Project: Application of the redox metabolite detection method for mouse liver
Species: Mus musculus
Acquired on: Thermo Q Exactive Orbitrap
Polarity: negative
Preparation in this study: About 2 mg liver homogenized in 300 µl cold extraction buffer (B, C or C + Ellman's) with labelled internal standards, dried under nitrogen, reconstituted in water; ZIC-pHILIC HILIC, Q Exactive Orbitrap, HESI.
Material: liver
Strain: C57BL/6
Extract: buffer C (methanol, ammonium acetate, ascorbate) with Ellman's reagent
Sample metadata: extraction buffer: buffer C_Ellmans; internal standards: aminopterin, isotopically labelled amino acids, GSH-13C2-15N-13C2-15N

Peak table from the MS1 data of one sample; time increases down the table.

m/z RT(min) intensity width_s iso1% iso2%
531.943 7.73 2.2e5 3 20 -
303.975 7.73 2.1e5 3 - -
277.943 7.73 1.9e5 3 - -
148.994 7.73 1.9e5 6 - -
275.979 7.73 1.9e5 3 - -
93.009 7.73 1.8e5 6 - -
193.008 7.73 1.6e5 8 - -
273.976 7.73 1.5e5 3 - -
335.017 7.73 1.4e5 4 - -
277.996 7.73 1.3e5 3 - -
228.013 7.73 1.3e5 4 - -
261.980 7.73 1.2e5 4 - -
122.036 7.73 1.0e5 12 - -
398.956 7.73 1.0e5 3 - -
586.993 7.73 1.0e5 3 21 -
118.005 7.73 9.7e4 6 - -
461.983 7.73 8.4e4 3 - -
146.036 7.73 7.6e4 11 - -
232.974 7.73 7.5e4 3 - -
86.000 7.73 6.8e4 12 - -
111.020 7.73 6.7e4 14 - -
343.968 7.73 6.0e4 5 - -
274.000 7.73 5.7e4 3 - -
107.991 7.73 5.7e4 6 - -
301.011 7.73 5.6e4 3 - -
520.963 7.73 5.5e4 3 - -
125.900 7.73 5.4e4 15 - -
242.982 7.73 5.0e4 3 - -
163.908 7.73 4.9e4 9 - -
151.051 7.73 4.6e4 9 - -
267.073 7.73 4.5e4 3 - -
456.940 7.73 4.3e4 5 - -
133.014 7.73 4.3e4 20 - -
661.122 7.73 4.2e4 5 - -
481.973 7.73 4.1e4 4 - -
159.078 7.73 3.9e4 15 - -
289.037 7.73 3.8e4 7 - -
105.046 7.73 3.8e4 6 - -
165.997 7.73 3.6e4 12 - -
185.118 7.73 3.6e4 23 - -
